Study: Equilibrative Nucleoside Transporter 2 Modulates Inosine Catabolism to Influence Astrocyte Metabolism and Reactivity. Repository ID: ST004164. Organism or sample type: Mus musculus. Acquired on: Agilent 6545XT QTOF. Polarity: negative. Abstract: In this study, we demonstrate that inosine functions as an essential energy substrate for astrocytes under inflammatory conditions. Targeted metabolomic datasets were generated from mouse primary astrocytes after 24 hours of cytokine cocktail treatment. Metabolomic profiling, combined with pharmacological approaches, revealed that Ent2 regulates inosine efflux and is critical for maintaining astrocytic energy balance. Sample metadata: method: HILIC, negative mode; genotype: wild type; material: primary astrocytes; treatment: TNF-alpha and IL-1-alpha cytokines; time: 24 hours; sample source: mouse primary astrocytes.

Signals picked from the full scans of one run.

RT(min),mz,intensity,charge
8.48,303.5,3.1e2,-
8.53,426.1,2.9e2,-
8.53,436.1,2.5e2,-
8.56,199.0,2.6e2,-
8.58,120.0,3.3e2,-
8.60,66.0,3.5e2,-
8.60,233.0,3.0e2,-
8.63,426.1,3.2e2,-
8.64,416.1,3.6e2,-
8.66,221.0,2.8e2,-
8.68,344.0,2.7e2,-
8.70,483.7,3.3e2,-
8.71,233.0,3.3e2,-
8.71,469.1,2.6e2,-
8.72,477.7,3.5e2,-
8.72,66.0,2.8e2,-
8.75,436.1,2.9e2,-
8.75,137.9,2.7e2,-
8.80,80.9,2.9e2,-
8.89,198.0,3.1e2,-
8.93,83.0,3.3e2,-
8.95,80.9,2.7e2,-
8.98,221.0,3.0e2,-
9.00,120.0,3.1e2,-
9.04,62.0,3.5e2,-
9.08,199.0,3.2e2,-
9.09,477.7,3.3e2,-
9.14,221.0,3.5e2,-
9.15,416.1,2.9e2,-
9.17,478.1,3.1e2,-
9.19,198.0,3.0e2,-
9.22,80.9,3.0e2,-
9.28,221.0,2.9e2,-
9.33,416.1,3.5e2,-
9.34,396.9,2.7e2,-
9.36,199.0,2.7e2,-
9.37,120.0,3.5e2,-
9.40,467.0,2.5e2,-
9.42,478.1,3.4e2,-
9.45,80.9,2.8e2,-
9.48,120.0,3.6e2,-
9.48,233.0,3.2e2,-
9.49,301.0,2.6e2,-
9.49,489.4,2.6e2,-
9.52,85.0,3.2e2,-
9.52,199.0,3.0e2,-
9.53,62.0,3.4e2,-
9.54,281.1,3.3e2,-
9.55,301.0,2.7e2,-
9.59,120.0,3.4e2,-
9.66,233.0,3.3e2,-
9.67,301.0,2.9e2,-
9.69,120.0,3.4e2,-
9.69,372.1,3.0e2,-
9.72,489.4,3.5e2,-
9.73,463.1,3.0e2,-
9.74,469.1,3.2e2,-
9.76,281.1,3.3e2,-
9.78,489.7,3.3e2,-
9.78,544.4,2.8e2,-
9.84,199.0,3.0e2,-
9.84,80.9,3.3e2,-
9.86,116.9,3.4e2,-
9.88,544.4,3.2e2,-
9.88,484.1,2.9e2,-
9.96,301.0,2.5e2,-
9.97,281.1,3.2e2,-
9.99,466.9,2.7e2,-
10.03,116.9,3.5e2,-
10.04,347.1,2.7e2,-
10.06,489.1,3.1e2,-
10.09,312.0,3.2e2,-
10.09,199.0,3.1e2,-
10.13,281.5,2.7e2,-
10.14,208.0,3.2e2,-
10.16,199.0,3.3e2,-
10.18,335.9,2.1e2,-
10.19,617.1,3.0e2,-
10.19,62.0,2.4e2,-
10.19,272.1,3.0e2,-
10.20,85.0,2.9e2,-
10.22,301.0,3.0e2,-
10.23,281.5,3.4e2,-
10.24,361.0,2.6e2,-
10.29,489.7,3.5e2,-
10.32,111.0,2.7e2,-
10.33,281.1,2.9e2,-
10.33,272.1,2.6e2,-
10.38,489.1,3.3e2,-
10.38,335.9,2.7e2,-
10.42,381.7,3.4e2,-
10.42,85.0,2.6e2,-
10.43,456.0,3.6e2,-
10.43,467.3,3.5e2,-
10.43,372.1,3.0e2,-
10.46,462.6,2.9e2,-
10.46,199.0,2.8e2,-
10.47,272.1,3.0e2,-
10.47,85.0,2.8e2,-
10.48,468.7,3.3e2,-
10.48,608.1,3.1e2,-
10.48,281.1,3.4e2,-
10.49,80.9,3.1e2,-
10.52,361.0,2.6e2,-
10.55,489.1,3.5e2,-
10.55,198.0,2.8e2,-
10.58,347.1,2.9e2,-
10.58,490.1,2.6e2,-
10.59,617.1,3.4e2,-
10.59,312.1,3.0e2,-
10.60,221.0,2.7e2,-
10.61,62.0,3.2e2,-
10.62,80.9,3.2e2,-
10.64,489.1,2.9e2,-
10.65,301.0,2.5e2,-
10.67,111.0,3.6e2,-
10.68,382.1,2.3e2,-
10.68,373.1,3.3e2,-
10.69,462.6,3.4e2,-
10.73,199.0,3.0e2,-
10.74,456.0,3.5e2,-
10.77,347.1,3.3e2,-
10.77,62.0,3.1e2,-
10.78,116.9,3.3e2,-
10.81,301.0,2.6e2,-
10.82,373.1,3.2e2,-
10.85,478.4,3.3e2,-
10.85,335.9,2.6e2,-
10.88,62.0,3.1e2,-
10.88,550.4,3.0e2,-
10.88,198.0,2.7e2,-
10.91,469.4,3.3e2,-
10.92,471.1,2.5e2,-
10.95,83.0,3.1e2,-
10.97,237.6,3.6e2,-
10.97,337.9,3.2e2,-
10.98,80.9,2.5e2,-
10.99,281.5,3.5e2,-
10.99,312.1,3.5e2,-
10.99,199.0,2.8e2,-
11.00,360.9,2.9e2,-
11.01,456.0,3.4e2,-
11.05,163.1,3.2e2,-
11.05,544.8,2.8e2,-
11.07,281.1,3.0e2,-
11.07,477.4,2.9e2,-
11.08,451.7,3.5e2,-
11.08,137.9,3.2e2,-
11.08,237.6,3.2e2,-
11.09,198.0,2.8e2,-
11.11,97.0,3.5e2,-
11.11,372.1,3.5e2,-
11.11,490.1,2.6e2,-
11.12,475.0,2.9e2,-
11.18,312.0,3.4e2,-
11.19,199.0,3.2e2,-
11.19,116.9,2.9e2,-
11.25,312.0,3.4e2,-
11.26,451.6,3.4e2,-
11.28,391.1,2.6e2,-
11.29,382.1,2.5e2,-
11.30,62.0,2.6e2,-
11.32,221.0,2.7e2,-
11.33,474.9,3.1e2,-
11.35,307.6,3.2e2,-
11.35,475.0,3.0e2,-
11.35,352.4,3.0e2,-
11.35,256.1,2.6e2,-
11.36,329.1,2.6e2,-
11.37,457.1,3.6e2,-
11.38,460.1,3.4e2,-
11.38,199.0,2.9e2,-
11.38,396.0,2.8e2,-
11.38,411.1,3.2e2,-
11.39,351.1,3.0e2,-
11.40,329.4,3.1e2,-
11.41,440.6,2.9e2,-
11.41,304.0,2.7e2,-
11.42,338.9,3.3e2,-
11.43,434.1,3.5e2,-
11.43,616.6,2.6e2,-
11.44,396.4,3.4e2,-
11.44,434.1,3.3e2,-
11.44,167.0,3.1e2,-
11.45,544.1,3.6e2,-
11.45,80.9,3.6e2,-
11.45,391.1,2.8e2,-
11.46,338.1,2.7e2,-
11.47,395.1,3.4e2,-
11.47,451.5,2.9e2,-
11.47,460.1,2.8e2,-
11.49,396.0,3.3e2,-
11.50,474.8,3.2e2,-
11.50,517.0,2.3e2,-
11.51,425.6,2.8e2,-
11.52,471.9,2.5e2,-
11.52,445.0,2.8e2,-
11.54,329.6,3.1e2,-
11.55,416.6,3.0e2,-
11.55,351.1,2.5e2,-
11.56,304.0,3.5e2,-
11.56,386.0,3.3e2,-
11.57,608.6,3.1e2,-
11.58,382.1,3.6e2,-
11.58,312.0,3.2e2,-
11.58,425.6,3.0e2,-
11.59,513.0,3.0e2,-
11.60,434.1,2.9e2,-
11.62,516.6,3.6e2,-
11.62,456.5,2.9e2,-
11.62,396.1,2.9e2,-
11.64,423.1,3.5e2,-
11.64,495.1,3.4e2,-
11.65,478.4,3.5e2,-
11.66,434.1,3.4e2,-
11.67,512.6,2.4e2,-
11.68,179.0,3.6e2,-
11.68,329.1,3.4e2,-
11.69,419.1,2.8e2,-
11.70,457.1,3.0e2,-
11.70,550.8,3.0e2,-
11.70,386.1,2.8e2,-
11.72,345.1,2.7e2,-
11.72,545.1,3.2e2,-
11.72,475.1,3.1e2,-
11.73,411.1,3.3e2,-
11.73,282.7,3.1e2,-
11.73,512.6,3.1e2,-
11.74,440.7,2.9e2,-
11.75,471.5,3.2e2,-
11.76,516.6,2.9e2,-
11.78,623.4,3.6e2,-
11.81,345.0,3.1e2,-
11.86,434.1,2.7e2,-
11.87,426.6,2.7e2,-
11.87,545.1,3.5e2,-
11.90,373.1,3.1e2,-
11.90,475.1,3.1e2,-
11.91,451.7,3.6e2,-
11.91,460.1,3.5e2,-
11.92,329.1,2.7e2,-
11.93,544.1,3.3e2,-
11.95,617.4,3.5e2,-
11.96,62.0,2.6e2,-
11.97,237.6,3.2e2,-
12.00,194.9,3.2e2,-
12.01,471.3,3.1e2,-
12.02,373.1,2.8e2,-
12.04,451.8,3.3e2,-
12.05,307.6,2.8e2,-
12.05,512.6,2.4e2,-
12.09,622.8,3.1e2,-
12.12,258.9,2.7e2,-
12.13,544.1,2.5e2,-
12.14,456.2,2.7e2,-
12.16,544.8,2.6e2,-
12.17,78.9,3.4e2,-
12.21,62.0,3.2e2,-
12.22,451.6,3.0e2,-
12.22,544.1,3.0e2,-
12.23,456.3,2.5e2,-
12.29,617.4,3.1e2,-
12.32,232.9,3.0e2,-
12.37,484.4,2.7e2,-
12.39,372.1,3.3e2,-
12.41,78.9,3.5e2,-
12.45,467.3,3.0e2,-
12.45,426.1,2.7e2,-
12.46,617.4,2.9e2,-
12.48,463.4,3.1e2,-
12.50,436.1,2.8e2,-
12.50,608.1,2.6e2,-
12.56,303.5,2.6e2,-
12.57,469.1,3.1e2,-
12.58,99.0,3.2e2,-
12.62,208.0,2.4e2,-
12.64,608.1,2.9e2,-
12.68,489.4,3.5e2,-
12.69,283.3,3.3e2,-
12.70,469.1,2.9e2,-
12.73,608.1,3.3e2,-
12.76,372.1,2.8e2,-
12.84,477.4,2.8e2,-
12.89,372.1,2.7e2,-
12.90,265.1,3.3e2,-
13.16,157.0,2.8e2,-
13.41,483.4,3.0e2,-
13.43,283.3,3.2e2,-
13.45,69.0,3.1e2,-
13.52,416.1,3.1e2,-
13.59,283.3,3.3e2,-
13.76,80.9,3.5e2,-
13.84,80.9,2.6e2,-
13.89,189.0,3.0e2,-
13.95,69.0,2.8e2,-
14.00,113.0,3.1e2,-
14.05,189.0,2.5e2,-
14.11,121.0,3.3e2,-
14.23,69.0,3.2e2,-
14.49,121.0,2.7e2,-
14.52,69.0,3.0e2,-
14.54,283.3,3.5e2,-
14.92,121.0,2.7e2,-
14.95,173.0,2.7e2,-
15.04,283.3,3.3e2,-
15.35,80.9,3.0e2,-
15.49,283.3,3.3e2,-
